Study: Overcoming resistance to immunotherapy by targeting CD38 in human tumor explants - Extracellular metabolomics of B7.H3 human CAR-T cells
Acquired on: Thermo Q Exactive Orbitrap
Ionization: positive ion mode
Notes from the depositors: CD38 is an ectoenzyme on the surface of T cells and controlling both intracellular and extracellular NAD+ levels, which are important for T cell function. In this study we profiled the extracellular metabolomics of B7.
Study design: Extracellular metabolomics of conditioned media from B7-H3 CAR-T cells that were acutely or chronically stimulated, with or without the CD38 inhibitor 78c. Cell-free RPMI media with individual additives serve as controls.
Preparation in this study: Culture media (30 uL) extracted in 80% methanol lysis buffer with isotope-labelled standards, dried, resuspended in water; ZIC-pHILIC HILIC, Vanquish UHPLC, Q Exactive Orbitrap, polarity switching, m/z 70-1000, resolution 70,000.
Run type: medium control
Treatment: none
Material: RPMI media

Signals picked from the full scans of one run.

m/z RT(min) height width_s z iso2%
122.071 2.92 1.3e6 5 - -
137.082 2.92 1.2e6 5 - -
73.076 2.92 1.0e6 5 - -
111.092 2.92 1.0e6 6 - -
128.082 2.92 8.7e5 35 - -
125.082 2.92 8.3e5 5 - -
153.114 2.92 7.5e5 8 - -
120.066 2.92 7.0e5 8 - -
115.087 2.92 6.9e5 5 - -
142.098 2.92 5.7e5 8 - -
165.114 2.92 5.6e5 5 - -
87.055 2.92 5.6e5 10 - -
117.066 2.92 5.3e5 6 - -
163.098 2.92 5.1e5 6 - -
130.098 2.92 5.0e5 5 - -
179.093 2.92 4.7e5 16 - -
89.071 2.92 4.6e5 10 - -
149.082 2.92 4.5e5 5 - -
155.092 2.92 4.2e5 14 - -
118.050 2.92 3.7e5 10 - -
194.104 2.92 3.5e5 13 - -
262.129 2.92 3.4e5 37 - -
127.098 2.92 3.2e5 17 - -
128.051 2.94 3.2e6 10 - -
227.066 2.94 2.0e6 24 1 -
107.060 2.94 4.1e5 52 - -
217.071 2.94 3.2e5 14 - -
127.055 2.96 8.0e5 9 - -
84.045 2.96 4.2e5 56 - -
108.068 2.96 3.5e5 16 - -
146.060 2.98 3.3e6 12 1 -
244.082 2.98 5.6e5 23 - -
226.108 3.00 1.8e6 30 1 -
314.181 3.00 1.3e6 31 - -
201.124 3.00 9.5e5 30 - -
123.047 3.00 7.0e5 8 - -
123.069 3.00 6.3e5 13 - -
248.103 3.00 5.7e5 20 - -
224.029 3.00 5.1e5 15 - -
252.107 3.00 4.6e5 31 - -
244.118 3.00 4.5e5 21 - -
119.061 3.02 2.7e6 12 - -
180.066 3.02 2.6e6 23 - -
174.055 3.02 2.3e6 17 1 -
105.034 3.02 1.9e6 17 1 -
118.065 3.02 1.5e6 27 - -
244.095 3.02 1.2e6 12 - -
116.071 3.02 1.2e6 18 - -
246.134 3.02 1.0e6 17 - -
202.217 3.02 1.0e6 161 - -
268.108 3.02 8.1e5 16 - -
237.135 3.02 7.3e5 15 - -
80.049 3.02 7.0e5 12 - -
297.154 3.02 6.8e5 9 - -
203.082 3.02 6.6e5 22 - -
435.151 3.02 4.1e5 16 - -
305.113 3.02 3.8e5 10 - -
164.082 3.04 1.5e6 16 - -
98.071 3.04 1.4e6 5 - -
242.223 3.04 8.0e5 58 - -
79.042 3.04 7.4e5 12 - -
235.119 3.04 6.1e5 16 - -
115.050 3.04 4.0e5 23 - -
242.066 3.04 4.0e5 15 - -
185.129 3.04 3.5e5 14 - -
180.077 3.06 6.7e5 12 - -
167.118 3.06 5.2e5 13 - -
202.144 3.06 4.0e5 35 - -
201.087 3.08 2.1e6 17 - -
123.020 3.08 1.7e6 13 - -
168.090 3.08 7.5e5 13 - -
123.093 3.08 7.1e5 9 - -
243.108 3.08 6.3e5 13 - -
123.065 3.08 6.1e5 9 - -
166.087 3.08 5.0e5 15 - -
179.074 3.08 4.9e5 16 - -
283.122 3.08 4.5e5 35 - -
272.186 3.08 3.7e5 23 - -
235.081 3.08 3.3e5 17 - -
181.069 3.08 3.3e5 20 - -
427.133 3.08 3.2e5 21 - -
141.102 3.10 1.5e6 14 - -
169.061 3.10 8.5e5 13 - -
139.098 3.10 8.1e5 14 - -
123.071 3.10 6.6e5 10 - -
123.065 3.10 4.6e5 6 - -
242.102 3.10 3.8e5 18 - -
213.087 3.14 2.4e6 21 - -
97.040 3.14 2.2e6 9 - -
160.061 3.14 1.5e6 24 - -
282.120 3.14 8.4e5 14 - -
150.058 3.14 7.9e5 13 - -
162.058 3.14 6.0e5 17 - -
228.098 3.14 5.9e5 16 - -
312.051 3.14 3.6e5 17 - -
141.066 3.15 3.2e6 15 1 -
220.108 3.15 1.8e6 20 1 -
247.174 3.15 1.8e6 20 - -
97.076 3.15 1.3e6 10 - -
290.069 3.15 1.2e6 16 - -
205.097 3.15 6.8e5 17 - -
288.108 3.15 4.6e5 17 - -
213.124 3.15 3.9e5 59 - -
377.045 3.17 4.7e5 12 - -
218.102 3.17 4.2e5 28 - -
393.019 3.17 3.3e5 12 - -
112.039 3.17 3.3e5 18 - -
168.066 3.19 2.0e6 16 1 -
264.108 3.19 1.8e6 17 - -
399.027 3.19 1.3e6 17 1 -
296.060 3.19 1.1e6 10 - -
176.118 3.19 8.0e5 14 - -
322.140 3.19 7.2e5 15 - -
319.129 3.19 5.4e5 18 - -
199.054 3.19 4.1e5 21 - -
313.103 3.21 2.3e6 15 1 13
246.097 3.21 1.4e6 16 - -
144.982 3.21 1.4e6 43 - -
234.097 3.21 1.3e6 24 - -
85.076 3.21 1.1e6 6 - -
235.060 3.21 1.1e6 13 - -
330.166 3.21 1.1e6 22 1 -
253.082 3.21 1.1e6 13 - -
98.071 3.21 1.0e6 9 - -
279.098 3.21 9.2e5 20 - -
248.113 3.21 8.9e5 23 - -
528.202 3.21 7.9e5 31 - -
146.981 3.21 7.2e5 29 - -
218.083 3.21 7.1e5 10 - -
150.055 3.21 6.1e5 14 - -
132.066 3.21 5.4e5 17 - -
276.144 3.21 4.9e5 27 - -
267.098 3.21 4.4e5 27 - -
286.091 3.21 3.7e5 20 - -
206.085 3.21 3.4e5 28 - -
125.107 3.21 3.4e5 38 - -
245.113 3.23 2.8e6 16 1 45
297.108 3.23 1.1e6 31 1 -
216.050 3.23 1.1e6 13 - -
174.076 3.23 1.0e6 14 - -
238.108 3.23 9.8e5 22 - -
208.108 3.23 8.0e5 23 - -
203.139 3.23 3.4e5 29 - -
126.066 3.25 2.3e6 17 - -
230.102 3.25 7.6e5 21 - -
159.092 3.25 3.5e5 17 - -
145.097 3.25 3.2e5 57 - -
156.066 3.27 3.3e6 14 - -
211.072 3.27 6.6e5 28 - -
218.066 3.27 6.2e5 14 - -
148.087 3.27 4.4e5 16 - -
253.128 3.29 1.2e6 30 1 -
85.076 3.29 8.2e5 5 - -
266.139 3.31 1.1e6 22 - -
340.114 3.31 6.0e5 27 - -
198.076 3.31 5.6e5 38 - -
254.114 3.31 4.2e5 28 - -
272.113 3.31 3.7e5 74 - -
197.104 3.33 2.2e6 14 1 -
172.061 3.33 1.2e6 14 - -
140.071 3.33 8.0e5 15 - -
280.129 3.33 8.0e5 24 - -
270.155 3.33 7.6e5 29 - -
244.154 3.33 7.4e5 22 - -
172.097 3.33 5.7e5 29 - -
164.067 3.33 4.8e5 33 - -
290.102 3.35 1.5e6 22 - -
302.123 3.35 6.4e5 22 - -
154.086 3.37 3.3e5 89 - -
85.076 3.39 3.1e6 6 - -
98.071 3.39 1.2e6 9 - -
196.108 3.39 5.0e5 53 - -
126.103 3.39 4.8e5 22 - -
144.077 3.39 3.4e5 8 - -
187.108 3.41 1.8e6 15 1 -
88.076 3.41 1.3e6 41 - -
266.102 3.41 1.3e6 20 1 -
301.103 3.41 6.9e5 30 - -
170.045 3.41 6.5e5 20 - -
207.124 3.41 6.3e5 146 - -
288.119 3.41 5.3e5 15 - -
210.088 3.41 4.5e5 35 - -
185.056 3.41 3.7e5 15 - -
216.069 3.42 1.1e6 23 - -
327.098 3.42 7.7e5 22 1 -
255.098 3.42 4.5e5 16 - -
224.103 3.42 3.6e5 51 - -
272.060 3.44 1.6e6 12 - -
430.099 3.44 6.7e5 10 - -
254.064 3.44 5.9e5 12 - -
277.016 3.44 5.6e5 10 - -
450.170 3.44 4.6e5 31 - -
271.064 3.44 3.8e5 12 - -
429.103 3.44 3.5e5 8 - -
326.125 3.46 2.4e6 9 1 -
85.076 3.46 1.8e6 5 - -
221.103 3.46 1.6e6 15 1 -
139.087 3.46 7.1e5 24 - -
217.071 3.46 6.3e5 17 - -
325.130 3.46 5.5e5 9 - -
155.093 3.46 3.5e5 15 - -
149.082 3.46 3.5e5 28 - -
120.056 3.48 6.3e5 13 - -
343.131 3.50 2.4e6 9 1 -
232.082 3.50 2.3e6 22 - -
268.118 3.50 1.6e6 23 - -
234.079 3.50 9.9e5 22 - -
186.090 3.50 6.5e5 16 - -
342.134 3.50 5.5e5 8 - -
255.034 3.50 4.9e5 10 - -
368.139 3.50 3.6e5 27 - -
245.150 3.50 3.5e5 33 - -
245.077 3.50 3.2e5 15 - -
289.103 3.52 1.7e6 16 - -
128.954 3.52 1.1e6 127 - -
144.066 3.52 1.0e6 17 - -
153.066 3.52 9.3e5 24 - -
233.092 3.52 8.7e5 24 - -
120.068 3.52 7.9e5 10 - -
274.092 3.52 7.9e5 19 - -
121.076 3.52 7.7e5 20 - -
154.061 3.52 7.2e5 19 - -
168.138 3.52 5.7e5 142 - -
160.133 3.52 5.1e5 21 - -
286.104 3.52 4.8e5 15 - -
265.118 3.52 4.4e5 28 - -
137.082 3.54 8.6e5 9 - -
151.098 3.54 7.9e5 17 - -
200.103 3.54 5.5e5 21 - -
179.093 3.54 3.4e5 20 - -
185.086 3.56 6.9e5 14 - -
158.093 3.56 6.4e5 39 - -
242.114 3.58 3.3e6 35 1 -
109.076 3.58 2.2e6 20 - -
168.085 3.58 7.0e5 15 - -
269.113 3.58 6.1e5 27 - -
137.046 3.58 6.0e5 16 - -
120.045 3.58 5.5e5 19 - -
111.092 3.58 5.2e5 7 - -
184.061 3.60 3.3e6 15 1 -
188.092 3.60 9.7e5 22 - -
142.086 3.60 6.5e5 17 - -
328.120 3.60 6.3e5 12 - -
184.134 3.60 5.0e5 17 - -
229.118 3.60 4.4e5 33 - -
187.079 3.60 3.8e5 17 - -
399.128 3.60 3.2e5 21 - -
142.050 3.62 7.1e5 28 - -
113.067 3.62 5.9e5 7 - -
150.066 3.62 5.1e5 16 - -
170.073 3.64 2.6e6 13 - -
245.066 3.64 2.0e6 13 1 -
377.146 3.66 3.2e6 20 1 -
85.076 3.66 2.8e6 8 - -
150.113 3.66 2.6e6 7 - -
136.087 3.66 1.5e6 15 - -
103.087 3.66 1.4e6 8 - -
170.070 3.66 1.2e6 13 - -
182.045 3.66 1.2e6 12 - -
169.050 3.66 9.4e5 17 - -
144.102 3.66 7.2e5 20 - -
204.066 3.66 6.6e5 20 - -
114.068 3.66 6.1e5 14 - -
138.019 3.66 5.7e5 9 - -
144.928 3.66 5.5e5 68 - -
248.076 3.66 3.8e5 19 - -
350.135 3.66 3.6e5 36 - -
125.090 3.66 3.5e5 13 - -
103.050 3.66 3.4e5 7 - -
187.060 3.68 2.7e6 14 1 -
145.072 3.68 2.4e6 13 - -
362.152 3.68 9.8e5 12 - -
139.050 3.68 9.5e5 27 - -
283.104 3.68 9.0e5 20 - -
116.046 3.68 8.1e5 15 - -
102.066 3.68 5.9e5 16 - -
73.040 3.68 5.6e5 15 - -
227.055 3.68 3.5e5 20 - -
384.129 3.70 2.4e6 38 1 -
86.060 3.70 1.5e6 19 - -
170.022 3.70 1.2e6 7 - -
121.040 3.70 1.2e6 16 - -
195.081 3.70 1.1e6 17 - -
376.142 3.70 4.2e5 25 - -
151.062 3.72 3.4e6 15 1 -
273.059 3.72 8.8e5 16 - -
118.065 3.72 7.8e5 20 - -
112.112 3.72 5.3e5 80 - -
193.097 3.72 5.1e5 13 - -
215.054 3.72 4.7e5 13 - -
171.077 3.73 3.1e6 16 1 -
111.055 3.73 2.8e6 19 1 -
346.145 3.73 2.7e6 12 - -
118.123 3.73 1.7e6 15 - -
286.071 3.73 1.2e6 21 1 -
187.225 3.73 6.6e5 135 - -
247.144 3.73 6.4e5 16 - -
106.065 3.73 5.0e5 17 - -
229.155 3.73 3.6e5 28 - -
195.077 3.75 2.6e6 30 - -
235.069 3.75 9.5e5 19 - -
165.066 3.75 7.7e5 45 - -
177.066 3.75 5.4e5 17 - -
235.008 3.75 3.9e5 14 - -
170.091 3.77 2.4e6 21 - -
307.097 3.77 1.6e6 10 - -
150.055 3.77 1.2e6 16 - -
162.055 3.77 1.0e6 15 - -
144.085 3.77 7.1e5 14 - -
152.066 3.77 5.7e5 14 - -
99.055 3.79 1.7e6 14 - -
115.039 3.79 5.2e5 14 - -
269.046 3.79 3.8e5 7 - -
131.034 3.83 3.2e6 12 - -
285.087 3.83 5.7e5 27 - -
230.139 3.83 4.8e5 23 - -
258.097 3.83 4.0e5 37 - -
113.023 3.83 3.5e5 10 - -
212.103 3.85 3.0e6 32 1 -
168.066 3.85 2.6e6 20 1 -
231.098 3.85 2.1e6 30 - -
216.087 3.85 1.8e6 21 - -
249.123 3.85 1.3e6 21 - -
209.102 3.85 1.3e6 29 - -
151.062 3.87 2.4e6 7 - -
73.076 3.87 2.2e6 5 - -
101.071 3.87 1.3e6 17 - -
116.071 3.87 1.0e6 35 - -
75.055 3.87 7.0e5 14 - -
434.137 3.87 5.9e5 17 - -
181.108 3.87 4.6e5 27 - -
142.098 3.87 3.4e5 10 - -
87.055 3.87 3.3e5 29 - -
124.039 3.89 1.4e6 24 - -
381.155 3.91 1.7e6 42 - -
196.064 3.91 1.4e6 20 - -
343.064 3.91 1.2e6 21 - -
188.128 3.91 7.0e5 50 - -
220.082 3.91 5.1e5 15 - -
231.084 3.91 3.5e5 32 - -
213.087 3.93 3.5e6 49 - -
186.076 3.93 3.2e6 17 1 -
127.050 3.93 2.8e6 20 - -
244.129 3.93 1.8e6 21 - -
149.024 3.93 1.1e6 146 - -
310.113 3.93 9.8e5 14 - -
272.077 3.93 6.8e5 16 - -
197.056 3.93 4.5e5 14 - -
357.146 3.93 3.9e5 15 - -
295.032 3.93 3.6e5 24 - -
395.127 3.93 3.3e5 19 - -
237.048 3.93 3.2e5 8 - -
174.076 3.95 1.2e6 24 - -
335.123 3.95 8.3e5 28 - -
155.045 3.95 6.4e5 16 - -
365.096 3.95 3.8e5 18 - -
240.087 3.95 3.6e5 21 - -
131.163 3.95 3.5e5 61 - -
190.108 3.97 2.4e6 46 - -
98.071 3.97 2.2e6 5 - -
137.082 3.97 1.3e6 7 - -
196.060 3.97 1.3e6 23 - -
144.102 3.97 1.0e6 27 - -
114.066 3.97 7.7e5 65 - -
151.098 3.97 7.4e5 8 - -
197.064 3.97 6.6e5 14 - -
243.061 3.97 6.4e5 21 - -
152.093 3.97 5.8e5 16 - -
155.093 3.97 5.7e5 7 - -
291.116 3.97 5.5e5 22 - -
139.098 3.97 5.4e5 10 - -
222.080 3.97 5.4e5 21 - -
149.082 3.97 5.2e5 6 - -
255.098 3.97 4.1e5 14 - -
103.050 3.97 4.1e5 15 - -
126.103 3.97 4.0e5 12 - -
168.113 3.97 4.0e5 12 - -
153.077 3.97 3.6e5 23 - -
206.103 3.97 3.4e5 24 - -
287.124 3.99 3.6e5 25 - -
335.127 4.00 1.0e6 25 - -
175.083 4.00 8.6e5 10 - -
186.113 4.00 4.9e5 19 - -
343.114 4.02 3.0e6 21 1 -
197.129 4.02 1.6e6 21 1 -
357.088 4.02 7.7e5 22 - -
214.155 4.02 4.7e5 25 - -
382.158 4.02 3.6e5 35 - -
241.082 4.02 3.5e5 36 - -
215.066 4.04 2.2e6 20 - -
158.081 4.04 1.2e6 29 - -
259.081 4.04 1.1e6 29 - -
296.124 4.04 1.1e6 32 - -
229.082 4.04 1.0e6 21 - -
490.176 4.04 8.7e5 37 - -
301.041 4.04 8.5e5 29 - -
109.101 4.04 6.0e5 147 - -
297.054 4.04 3.9e5 21 - -
269.100 4.04 3.9e5 16 - -
273.108 4.04 3.7e5 14 - -
